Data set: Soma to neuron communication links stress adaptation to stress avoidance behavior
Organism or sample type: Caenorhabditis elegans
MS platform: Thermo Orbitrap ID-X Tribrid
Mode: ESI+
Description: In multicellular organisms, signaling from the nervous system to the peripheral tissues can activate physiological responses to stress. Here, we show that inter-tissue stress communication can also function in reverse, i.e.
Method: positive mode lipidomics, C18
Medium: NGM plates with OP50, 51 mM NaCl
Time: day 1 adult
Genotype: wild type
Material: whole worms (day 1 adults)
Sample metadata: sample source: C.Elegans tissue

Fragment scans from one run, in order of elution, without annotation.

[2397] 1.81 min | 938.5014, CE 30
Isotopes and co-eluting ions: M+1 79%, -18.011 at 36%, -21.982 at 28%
[
184.073/100
]

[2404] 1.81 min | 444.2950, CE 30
[
51.591/58;
65.620/51;
81.153/59;
88.112/100;
126.388/50;
131.993/49;
154.312/48;
178.951/62
]

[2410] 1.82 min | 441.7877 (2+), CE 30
[
115.039/3;
123.117/28;
143.094/4;
159.065/6;
184.133/16;
184.169/10;
193.138/4;
202.107/16;
216.123/61;
217.126/4;
234.177/12;
245.149/4;
250.154/9;
264.668/9;
284.185/7;
284.683/42;
285.184/15;
291.193/8;
302.196/4;
327.228/4;
334.727/83;
335.229/27;
371.725/5;
391.744/31;
392.244/13;
441.787/100;
485.286/9;
528.327/8;
585.375/25;
586.377/8;
628.419/9
]

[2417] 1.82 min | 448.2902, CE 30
[
60.080/32;
85.028/46;
88.112/100
]

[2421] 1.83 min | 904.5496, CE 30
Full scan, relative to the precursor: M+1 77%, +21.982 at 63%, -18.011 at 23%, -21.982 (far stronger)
[
166.159/10;
184.073/100;
184.169/58;
185.077/4;
298.202/12;
467.350/13;
581.378/7;
750.526/6;
904.555/32
]

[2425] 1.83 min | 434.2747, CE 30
[
119.085/100;
120.089/42;
125.097/5;
244.095/4
]

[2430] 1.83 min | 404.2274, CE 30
[
75.042/36;
88.112/100;
97.064/44;
99.045/66
]

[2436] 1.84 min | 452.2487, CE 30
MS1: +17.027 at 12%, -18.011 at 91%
[
54.430/19;
59.611/21;
62.297/19;
69.012/19;
78.405/19;
101.749/24;
119.085/100;
124.568/20;
186.752/20;
301.441/19
]

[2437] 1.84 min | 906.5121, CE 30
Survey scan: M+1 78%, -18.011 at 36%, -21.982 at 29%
[
184.073/100;
184.170/6
]

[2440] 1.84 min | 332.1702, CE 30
[
97.065/44;
169.087/100;
205.085/37;
214.049/37
]

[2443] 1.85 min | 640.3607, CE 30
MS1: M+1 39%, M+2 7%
[
184.073/100
]

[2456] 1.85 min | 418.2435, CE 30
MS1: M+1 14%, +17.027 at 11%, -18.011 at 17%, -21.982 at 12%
[
88.112/100;
97.064/63;
123.080/67;
168.911/47;
194.040/47;
251.798/50;
339.681/50;
341.750/45;
364.699/59
]

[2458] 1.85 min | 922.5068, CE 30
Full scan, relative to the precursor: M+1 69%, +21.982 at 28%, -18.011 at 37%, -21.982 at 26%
[
184.073/100
]

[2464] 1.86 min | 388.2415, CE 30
[
76.168/26;
88.112/100;
88.369/29;
130.647/28;
138.083/27;
198.901/30
]

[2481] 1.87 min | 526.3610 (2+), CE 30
[
124.735/6;
133.087/13;
184.170/22;
202.109/8;
284.683/6;
302.197/7;
325.725/8;
327.201/9;
334.727/15;
375.767/32;
376.270/8;
476.315/26;
476.816/10;
478.194/6;
526.363/100;
585.376/9;
868.555/13;
869.569/7
]

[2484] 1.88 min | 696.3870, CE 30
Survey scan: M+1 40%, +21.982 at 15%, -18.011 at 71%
[
86.096/5;
184.052/5;
184.073/100
]

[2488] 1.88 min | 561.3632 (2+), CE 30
[
123.117/36;
140.143/27;
166.159/19;
171.127/16;
202.107/35;
212.165/7;
216.123/60;
258.172/6;
284.185/16;
285.182/9;
298.201/33;
312.715/58;
313.214/17;
325.724/12;
341.194/6;
341.242/30;
353.754/19;
354.258/12;
367.263/5;
391.745/5;
423.321/10;
432.784/7;
454.303/27;
454.807/12;
485.285/22;
495.343/24;
495.847/15;
499.299/13;
541.349/15;
542.350/8;
561.365/100;
584.385/6;
624.423/8;
699.406/13;
824.528/36;
825.531/17
]

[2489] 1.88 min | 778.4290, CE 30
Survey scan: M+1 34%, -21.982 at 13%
[
86.097/5;
184.073/100
]

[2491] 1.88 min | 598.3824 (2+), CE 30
[
200.493/16;
202.107/26;
226.790/20;
246.134/55;
334.729/37;
375.767/38;
476.319/40;
476.819/25;
485.283/22;
598.382/100;
695.635/20;
823.572/20;
1013.582/27
]

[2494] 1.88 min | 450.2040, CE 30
[
88.112/93;
119.086/100;
123.078/32;
207.756/38;
342.230/38
]

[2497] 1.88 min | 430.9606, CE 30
[
59.060/33;
74.096/27;
81.070/28;
88.112/70;
100.925/35;
102.091/47;
123.117/100;
196.035/31;
202.107/93;
312.715/94;
313.216/38;
342.281/41
]

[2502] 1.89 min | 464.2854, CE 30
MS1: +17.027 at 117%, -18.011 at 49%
[
88.112/77;
131.044/59;
184.075/67;
323.260/100;
404.734/64;
447.301/70
]

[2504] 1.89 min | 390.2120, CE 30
[
88.112/100;
99.080/57;
149.023/91;
169.085/88;
195.238/59;
226.253/57;
276.331/54
]

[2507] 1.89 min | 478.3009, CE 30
[
97.065/85;
99.044/53;
110.928/52;
119.086/100;
132.854/47;
217.796/50
]

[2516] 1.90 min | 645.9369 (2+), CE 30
[
140.143/21;
166.159/11;
184.074/15;
184.170/26;
202.108/20;
284.187/12;
285.184/8;
325.722/9;
334.726/10;
335.226/7;
341.242/28;
367.262/8;
375.767/18;
376.268/6;
423.322/10;
426.275/7;
454.303/6;
454.806/7;
476.314/28;
476.819/22;
477.318/7;
485.283/10;
495.343/19;
495.844/18;
517.356/11;
517.858/9;
567.365/6;
585.376/8;
595.899/7;
596.391/9;
645.938/100;
647.445/10;
824.539/6;
868.554/16;
869.562/13;
1107.715/11
]

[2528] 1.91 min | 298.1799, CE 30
[
84.081/100;
119.086/68;
123.117/59;
160.130/43;
166.160/48;
298.178/69
]

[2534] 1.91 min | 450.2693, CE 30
[
78.871/58;
88.112/100;
97.065/91;
99.044/72;
123.081/65;
342.322/64
]

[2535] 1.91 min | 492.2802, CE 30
[
59.060/55;
88.112/37;
97.065/42;
123.117/64;
202.107/100;
284.684/45;
322.254/41;
339.012/43;
363.171/73;
384.734/48
]

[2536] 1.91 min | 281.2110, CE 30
[
104.992/100;
123.116/21;
182.930/23;
193.190/19;
281.213/20
]

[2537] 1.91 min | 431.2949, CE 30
[
85.941/31;
95.085/38;
99.044/37;
102.091/45;
119.085/78;
123.117/100;
202.108/96;
284.185/35;
312.715/85;
334.729/70
]

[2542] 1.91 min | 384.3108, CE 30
[
50.845/50;
73.812/41;
85.028/71;
88.112/100;
88.642/41;
93.596/42;
384.314/89
]

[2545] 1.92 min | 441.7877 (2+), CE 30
[
119.561/35;
123.081/48;
123.117/69;
154.893/34;
184.134/42;
216.124/53;
234.177/43;
284.684/74;
334.729/100;
335.227/60;
441.789/97
]

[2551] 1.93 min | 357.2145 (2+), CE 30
[
81.070/8;
99.044/5;
115.039/7;
123.116/40;
135.416/5;
143.094/16;
149.037/5;
159.065/24;
161.531/5;
184.133/8;
202.107/12;
209.080/5;
216.123/100;
217.126/9;
250.154/53;
250.656/11;
357.215/31;
402.430/5;
408.865/5;
416.228/35;
417.230/7;
694.575/5
]

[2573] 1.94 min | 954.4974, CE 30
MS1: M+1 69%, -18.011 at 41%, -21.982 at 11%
[
184.073/100
]

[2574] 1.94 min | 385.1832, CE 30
[
88.112/100;
95.085/84;
97.065/90;
123.081/89;
123.116/74;
268.328/77;
353.345/76
]

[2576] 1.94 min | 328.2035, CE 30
[
174.032/29;
229.194/9;
230.094/100;
247.120/10
]

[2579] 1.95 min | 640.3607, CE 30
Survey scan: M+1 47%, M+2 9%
[
184.073/100
]

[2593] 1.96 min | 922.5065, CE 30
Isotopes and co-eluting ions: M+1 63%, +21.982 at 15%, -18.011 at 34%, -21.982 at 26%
[
184.073/100
]

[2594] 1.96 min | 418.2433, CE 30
[
88.112/100;
91.111/58;
99.044/62;
157.037/50;
220.975/55
]

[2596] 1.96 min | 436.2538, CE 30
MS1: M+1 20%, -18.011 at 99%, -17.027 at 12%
[
80.398/97;
86.769/77;
99.044/96;
101.411/95;
156.328/100;
339.433/77
]
